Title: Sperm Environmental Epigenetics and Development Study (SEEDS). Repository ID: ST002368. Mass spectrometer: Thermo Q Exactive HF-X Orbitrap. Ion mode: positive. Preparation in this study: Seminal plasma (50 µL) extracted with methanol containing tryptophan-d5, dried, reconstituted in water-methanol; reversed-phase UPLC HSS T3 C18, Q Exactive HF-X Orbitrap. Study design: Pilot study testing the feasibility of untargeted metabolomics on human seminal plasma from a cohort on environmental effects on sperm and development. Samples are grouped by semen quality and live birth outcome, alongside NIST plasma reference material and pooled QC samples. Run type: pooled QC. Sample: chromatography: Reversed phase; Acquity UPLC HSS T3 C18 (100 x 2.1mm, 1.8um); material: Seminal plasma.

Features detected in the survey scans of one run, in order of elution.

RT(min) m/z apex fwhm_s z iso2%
15.69 313.274 7.3e6 6 - -
15.69 297.240 5.1e6 5 - -
15.69 311.256 2.7e6 8 - -
15.69 759.864 1.7e6 84 - -
15.72 167.983 1.4e7 32 - -
15.74 75.044 1.4e7 25 - -
15.74 101.096 1.4e7 32 - -
15.74 341.266 3.5e6 9 - -
15.80 149.012 2.7e7 24 - -
15.80 107.049 3.6e6 44 - -
15.80 553.460 3.1e6 49 1 -
15.80 80.948 2.7e6 193 - -
15.85 522.356 8.9e6 5 - -
15.88 480.309 2.3e7 5 - -
15.88 339.250 1.3e7 8 - -
15.93 415.222 7.7e6 11 1 -
15.93 393.240 6.7e6 11 1 -
15.93 98.984 1.7e6 14 - -
15.93 437.204 1.5e6 11 - -
15.93 171.138 1.0e6 6 - -
15.96 151.005 1.9e7 8 - -
15.96 129.030 1.7e7 20 1 -
15.96 155.010 2.0e6 11 - -
15.96 309.276 1.0e6 14 - -
15.98 122.975 1.5e7 17 - -
15.98 121.987 1.1e7 50 - -
15.98 652.515 4.1e6 6 - -
15.98 510.356 1.1e6 8 - -
15.98 166.988 1.1e6 14 - -
16.01 167.983 2.2e7 17 - -
16.06 337.271 1.2e7 6 - -
16.06 311.255 2.7e6 6 - -
16.06 297.279 1.9e6 5 - -
16.09 151.005 2.0e7 11 - -
16.09 118.979 1.4e7 11 - -
16.09 335.255 1.7e6 6 - -
16.09 355.282 1.6e6 14 - -
16.09 434.305 1.6e6 31 - -
16.09 353.231 9.5e5 12 - -
16.11 75.044 1.6e7 22 - -
16.11 464.314 1.5e7 5 1 -
16.11 435.306 2.3e6 39 2 -
16.19 95.086 1.3e7 4 - -
16.19 525.381 1.3e7 6 - -
16.19 433.209 1.2e7 6 - -
16.19 109.101 8.6e6 4 - -
16.19 431.209 6.9e6 10 - -
16.19 81.070 5.0e6 4 - -
16.19 435.204 4.9e6 10 - -
16.19 123.117 4.3e6 4 - -
16.19 787.669 3.8e6 4 1 -
16.19 415.236 3.6e6 10 - -
16.19 137.133 2.7e6 4 - -
16.19 184.073 2.3e6 7 - -
16.19 465.236 1.3e6 4 - -
16.19 156.100 1.3e6 6 - -
16.19 83.086 1.3e6 6 - -
16.19 316.284 1.0e6 6 - -
16.23 149.012 1.2e7 22 - -
16.23 122.985 1.8e6 11 - -
16.26 129.030 2.1e7 18 - -
16.26 199.011 1.7e7 11 - -
16.26 122.975 1.6e7 16 - -
16.26 835.667 1.2e6 31 1 -
16.28 341.305 4.9e6 8 - -
16.31 157.084 1.1e7 11 - -
16.31 305.247 1.0e7 8 - -
16.36 192.008 1.2e7 104 - -
16.39 357.300 3.0e6 6 - -
16.39 265.252 2.4e6 6 - -
16.39 369.297 1.1e6 8 - -
16.44 367.282 2.4e7 5 - -
16.44 550.629 1.6e6 6 - -
16.47 129.030 2.6e7 19 - -
16.47 122.975 1.9e7 9 - -
16.47 151.005 1.8e7 9 - -
16.47 75.044 1.6e7 21 - -
16.49 199.011 2.3e7 17 - -
16.49 313.274 6.1e6 16 1 -
16.49 337.271 2.7e6 6 - -
16.49 612.556 1.6e6 16 1 -
16.52 577.519 8.2e6 16 1 8
16.52 339.289 4.3e6 19 1 -
16.52 667.528 2.0e6 19 1 -
16.52 249.185 1.0e6 14 - -
16.62 122.975 2.1e7 12 - -
16.62 121.987 1.5e7 22 - -
16.62 157.084 1.3e7 25 - -
16.62 108.081 1.2e7 31 - -
16.62 153.006 1.0e7 35 - -
16.65 101.096 2.8e7 55 - -
16.68 267.268 2.5e7 4 - -
16.68 376.342 1.5e7 7 - -
16.68 299.294 1.0e7 7 - -
16.68 459.240 6.8e6 9 - -
16.68 95.086 6.5e6 4 - -
16.68 369.300 6.1e6 7 - -
16.68 462.237 6.1e6 9 - -
16.68 463.235 4.1e6 9 - -
16.68 109.101 3.7e6 4 - -
